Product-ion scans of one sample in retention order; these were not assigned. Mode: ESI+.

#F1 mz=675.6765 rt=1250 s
(86.1120 : 4);(184.1351 : 100);(185.0600 : 30);(186.1051 : 11);(321.3271 : 14);(338.3540 : 35);(383.7590 : 11);(397.6981 : 4);(425.4670 : 4);(425.8460 : 7);(467.8040 : 16);(509.8630 : 6);(510.2170 : 6);(524.9660 : 8);(551.9980 : 16)

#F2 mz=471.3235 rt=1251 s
(56.9050 : 4);(359.1811 : 30);(415.3051 : 100)

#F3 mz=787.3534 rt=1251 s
(81.0041 : 9);(83.0191 : 6);(95.0910 : 11);(109.0610 : 8);(123.0940 : 5);(155.1320 : 6);(169.1770 : 5);(184.0040 : 14);(267.2161 : 20);(292.2180 : 4);(310.3231 : 76);(314.3361 : 51);(315.3281 : 100);(771.3521 : 36)

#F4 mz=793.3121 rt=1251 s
(71.1001 : 14);(95.0870 : 22);(114.1321 : 9);(121.1051 : 10);(184.0350 : 42);(219.2040 : 30);(227.9741 : 12);(237.2550 : 58);(254.0100 : 8);(282.0700 : 9);(360.3940 : 33);(361.1010 : 21);(455.1780 : 29);(455.7470 : 22);(456.5271 : 8);(522.1690 : 51);(602.4111 : 7);(610.3650 : 8);(659.9400 : 8);(740.2581 : 13);(758.3151 : 100);(775.3310 : 31)

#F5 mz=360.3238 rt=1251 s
(56.9551 : 39);(81.0060 : 44);(97.1120 : 24);(121.0170 : 20);(123.0100 : 23);(129.0511 : 66);(133.0801 : 18);(134.9660 : 17);(137.1021 : 25);(149.1660 : 18);(151.0570 : 18);(163.0711 : 21);(185.0381 : 29);(191.0990 : 23);(213.0520 : 27);(228.9641 : 100);(230.9230 : 28);(249.0450 : 66);(295.0490 : 43);(301.3241 : 21);(305.1330 : 97);(343.1891 : 21)

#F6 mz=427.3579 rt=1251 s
(56.9771 : 9);(71.0571 : 15);(121.1600 : 13);(139.1261 : 29);(165.0291 : 6);(185.0891 : 26);(203.0980 : 100);(427.3590 : 4)

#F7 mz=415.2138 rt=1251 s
(57.0150 : 5);(71.0620 : 5);(119.1350 : 20);(151.0871 : 100);(152.0401 : 50);(165.0811 : 6);(177.0791 : 36);(178.0851 : 23);(191.0910 : 27);(192.0990 : 21);(205.1490 : 21);(206.1360 : 19);(219.1660 : 4)

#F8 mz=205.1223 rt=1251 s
(54.9140 : 10);(56.9631 : 9);(82.9240 : 13);(86.9850 : 13);(93.0741 : 9);(105.0390 : 12);(107.0240 : 11);(111.0090 : 17);(121.1280 : 28);(122.9921 : 16);(123.9960 : 10);(130.9930 : 15);(135.0560 : 45);(145.0731 : 12);(149.0571 : 100);(159.0381 : 30);(163.0610 : 27);(163.9890 : 77);(176.1040 : 8);(177.0410 : 39);(187.0860 : 42);(190.0580 : 55)

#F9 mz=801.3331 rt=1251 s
(68.9240 : 9);(71.0661 : 6);(80.9740 : 14);(86.0731 : 8);(108.9830 : 9);(111.0900 : 6);(123.1361 : 6);(123.9500 : 9);(125.0950 : 5);(147.0020 : 8);(184.0700 : 75);(185.0370 : 13);(267.2680 : 15);(328.2950 : 42);(557.0931 : 13);(558.0060 : 6);(613.6331 : 5);(614.1450 : 65);(615.0740 : 100);(618.4510 : 11);(783.4960 : 6);(784.4210 : 14)

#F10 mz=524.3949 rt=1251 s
(83.0250 : 8);(100.0210 : 7);(104.1180 : 69);(182.1470 : 8);(184.0600 : 100);(506.4160 : 19)

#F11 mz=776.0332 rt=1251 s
(184.0840 : 34);(279.2850 : 17);(355.7840 : 27);(383.7410 : 47);(424.6570 : 20);(425.7880 : 54);(440.7341 : 16);(467.8320 : 50);(482.9211 : 15);(509.9120 : 100);(513.8870 : 40);(514.5910 : 17);(525.8680 : 18);(541.8450 : 40);(542.2390 : 16);(563.9020 : 27);(577.8550 : 43);(590.9880 : 32);(591.7660 : 17);(604.7510 : 22);(605.0731 : 32);(715.0541 : 68)

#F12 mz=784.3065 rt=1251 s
(70.9710 : 4);(81.0150 : 9);(83.0980 : 5);(85.0480 : 6);(86.1030 : 5);(95.0141 : 14);(97.0820 : 7);(111.0620 : 5);(123.1071 : 5);(184.0630 : 100);(267.2840 : 12);(328.3360 : 24)

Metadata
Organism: Homo sapiens
Acquired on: Orbitrap Eclipse
Study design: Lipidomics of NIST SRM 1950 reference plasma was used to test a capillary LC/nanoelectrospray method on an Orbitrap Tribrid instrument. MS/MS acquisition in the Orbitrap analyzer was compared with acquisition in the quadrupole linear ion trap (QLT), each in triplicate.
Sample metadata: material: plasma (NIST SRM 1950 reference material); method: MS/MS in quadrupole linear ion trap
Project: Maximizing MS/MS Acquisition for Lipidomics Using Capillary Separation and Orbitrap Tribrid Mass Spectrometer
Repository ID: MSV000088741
